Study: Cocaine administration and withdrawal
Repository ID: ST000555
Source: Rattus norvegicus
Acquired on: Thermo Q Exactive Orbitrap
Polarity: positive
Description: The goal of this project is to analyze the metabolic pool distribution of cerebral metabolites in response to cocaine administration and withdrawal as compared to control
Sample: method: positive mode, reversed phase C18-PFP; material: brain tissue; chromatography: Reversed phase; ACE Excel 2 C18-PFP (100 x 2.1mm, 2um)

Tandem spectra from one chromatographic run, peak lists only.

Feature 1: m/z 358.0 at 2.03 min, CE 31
mz_values <- c(341.2, 340.1, 196.1, 154.1, 137.1)
intensity_values <- c(4, 12, 100, 3, 3)

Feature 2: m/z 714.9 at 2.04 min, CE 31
mz_values <- c(705.4, 704.6, 702.3, 696.0, 695.3, 686.1, 671.1, 659.9, 651.4, 648.2, 641.8, 632.5, 630.8, 576.1, 573.0, 570.1, 552.5, 466.4, 455.1, 357.9, 356.2, 339.1)
intensity_values <- c(19, 42, 21, 31, 37, 24, 14, 11, 16, 14, 27, 23, 20, 18, 17, 12, 29, 13, 11, 100, 80, 25)

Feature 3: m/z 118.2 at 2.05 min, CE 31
mz_values <- c(72.1)
intensity_values <- c(100)

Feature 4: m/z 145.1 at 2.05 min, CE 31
mz_values <- c(127.1, 103.1, 86.2, 85.1)
intensity_values <- c(45, 4, 6, 100)

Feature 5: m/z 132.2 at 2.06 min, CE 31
mz_values <- c(86.1)
intensity_values <- c(100)

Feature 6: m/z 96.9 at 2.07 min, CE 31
mz_values <- c(80.2, 79.1, 70.1, 69.2, 68.1, 67.3, 66.3, 55.2)
intensity_values <- c(4, 100, 4, 95, 11, 5, 31, 17)

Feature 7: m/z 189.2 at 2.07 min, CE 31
mz_values <- c(171.0, 143.2, 132.2)
intensity_values <- c(57, 100, 20)

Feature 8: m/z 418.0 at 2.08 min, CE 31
mz_values <- c(406.8, 405.9, 405.0, 401.1, 400.2, 399.6, 387.8, 384.2, 360.3)
intensity_values <- c(7, 2, 3, 3, 100, 16, 4, 6, 3)

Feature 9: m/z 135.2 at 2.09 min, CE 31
mz_values <- c(107.1, 89.2)
intensity_values <- c(2, 100)

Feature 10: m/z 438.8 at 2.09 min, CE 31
mz_values <- c(419.3, 405.3, 360.7, 355.9, 224.1, 223.1, 194.3, 153.2, 152.1, 135.1)
intensity_values <- c(3, 2, 2, 4, 10, 100, 2, 3, 28, 3)

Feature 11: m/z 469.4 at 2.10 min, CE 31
mz_values <- c(459.3, 454.0, 452.0, 451.3, 450.2, 449.0, 448.1, 427.8, 425.6, 423.5, 422.7, 419.1, 411.4, 405.8, 403.6, 286.1, 256.0, 211.3, 186.0, 185.0, 158.2, 157.1)
intensity_values <- c(7, 7, 8, 28, 24, 6, 11, 6, 6, 6, 10, 10, 6, 6, 5, 5, 7, 7, 13, 100, 5, 74)

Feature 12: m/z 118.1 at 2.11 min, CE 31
mz_values <- c(72.1)
intensity_values <- c(100)
